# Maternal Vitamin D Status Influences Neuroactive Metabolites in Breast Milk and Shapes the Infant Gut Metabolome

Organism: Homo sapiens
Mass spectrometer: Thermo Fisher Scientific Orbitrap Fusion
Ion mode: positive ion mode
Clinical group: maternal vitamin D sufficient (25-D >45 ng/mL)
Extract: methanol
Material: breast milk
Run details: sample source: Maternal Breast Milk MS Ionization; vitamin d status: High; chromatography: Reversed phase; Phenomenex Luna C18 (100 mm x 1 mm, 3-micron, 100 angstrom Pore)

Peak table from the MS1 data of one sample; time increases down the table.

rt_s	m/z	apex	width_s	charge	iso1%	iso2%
126	201.0230	1.8e4	21	-	-	-
127	525.1656	4.6e4	11	1	33	-
127	598.1943	1.4e4	13	-	-	-
127	245.0487	1.4e4	10	-	-	-
127	383.0842	1.3e4	15	-	-	-
127	234.9899	1.2e4	22	-	-	-
127	246.0489	1.2e4	5	-	-	-
127	371.5851	6.6e4	15	-	-	-
127	488.0818	1.7e4	17	-	-	-
127	113.0710	1.7e4	29	-	-	-
127	606.6849	1.4e4	10	-	-	-
127	211.0347	1.4e4	24	-	-	-
127	413.0867	1.2e4	13	-	-	-
128	369.5852	3.5e4	14	-	-	-
128	343.1358	3.0e4	5	-	-	-
128	191.0200	1.3e4	17	-	-	-
129	369.0855	4.4e4	13	-	-	-
129	444.6137	2.0e4	24	-	-	-
129	192.9794	1.2e4	22	-	-	-
129	191.0389	6.4e4	17	-	-	-
129	190.0198	4.5e4	22	-	-	-
129	615.1700	4.4e4	24	-	-	-
129	200.0442	4.1e4	17	-	-	-
129	443.6133	3.9e4	29	-	-	-
129	281.0592	3.8e4	21	-	-	-
129	183.0501	3.4e4	16	-	-	-
129	221.5362	3.0e4	19	-	-	-
129	525.6670	2.5e4	9	-	-	-
129	182.0336	1.8e4	20	-	-	-
129	625.6767	1.8e4	19	-	-	-
129	203.5634	1.6e4	20	-	-	-
129	150.0583	1.3e4	13	-	-	-
129	304.2204	1.2e4	19	-	-	-
130	211.5521	4.8e4	20	2	27	-
130	372.5824	3.5e4	11	2	48	-
130	200.0253	3.3e4	17	-	-	-
130	263.0487	2.0e4	23	-	-	-
130	456.0556	1.5e4	16	-	-	-
130	325.0981	1.4e4	7	-	-	-
130	367.1102	1.2e4	11	-	-	-
130	534.1570	1.2e4	3	-	-	-
130	362.5990	4.5e4	13	-	-	-
130	117.1023	4.0e4	23	-	-	-
130	209.0305	1.9e4	14	-	-	-
130	322.2310	1.5e4	20	-	-	-
131	614.1688	7.7e4	26	2	53	-
131	219.5383	3.6e4	21	-	-	-
131	606.1828	2.1e4	18	-	-	-
131	258.0059	1.8e4	21	-	-	-
131	221.0402	1.4e4	17	-	-	-
131	198.9688	1.3e4	17	-	-	-
131	435.1255	3.8e4	19	-	-	-
131	446.3835	2.9e4	30	-	-	-
131	414.3573	2.7e4	25	-	-	-
131	367.0816	2.5e4	24	-	-	-
131	445.0483	2.3e4	30	-	-	-
131	445.1094	2.0e4	12	-	-	-
132	369.3192	1.4e4	7	-	-	-
132	321.2275	9.3e4	28	-	-	-
132	210.5330	8.3e4	29	-	-	-
132	396.0346	7.7e4	24	1	30	-
132	220.5385	7.5e4	27	-	-	-
132	181.0709	6.5e4	13	-	-	-
132	273.0730	3.5e4	21	-	-	-
132	325.1009	2.4e4	8	-	-	-
132	527.6479	1.3e4	25	-	-	-
133	303.2169	7.3e4	27	-	-	-
133	560.1025	3.2e4	23	-	-	-
133	199.0251	3.1e4	28	-	-	-
133	282.0595	2.5e4	22	-	-	-
133	354.0883	1.5e4	25	-	-	-
133	372.1006	1.2e4	5	-	-	-
133	427.1367	2.5e4	19	-	-	-
133	292.5672	1.8e4	19	-	-	-
133	211.5332	1.3e4	20	-	-	-
133	145.0971	1.3e4	19	-	-	-
134	371.3003	8.1e4	6	-	-	-
134	511.1627	3.3e4	26	-	-	-
134	615.6712	2.1e4	19	-	-	-
134	264.0678	2.0e4	27	-	-	-
134	256.0790	1.4e4	24	-	-	-
134	443.1116	1.1e5	30	1	45	-
134	516.1402	3.2e4	15	2	44	-
134	437.0610	1.4e4	21	-	-	-
134	414.0450	1.3e4	15	-	-	-
135	542.0921	2.3e4	24	-	-	-
135	369.3191	1.5e4	5	-	-	-
135	517.1409	1.7e4	18	-	-	-
136	265.0004	3.2e4	30	-	-	-
136	293.5674	2.1e4	20	-	-	-
136	610.2249	1.3e4	5	-	-	-
136	272.0540	6.1e4	30	2	23	-
136	527.1366	4.5e4	31	-	-	-
136	104.9634	1.4e4	24	-	-	-
136	454.6194	1.3e4	32	-	-	-
137	398.1290	2.3e4	8	-	-	-
137	154.9903	1.3e4	24	-	-	-
137	589.1045	1.3e4	26	-	-	-
138	128.9508	4.6e4	27	-	-	-
138	106.0864	2.9e4	27	-	-	-
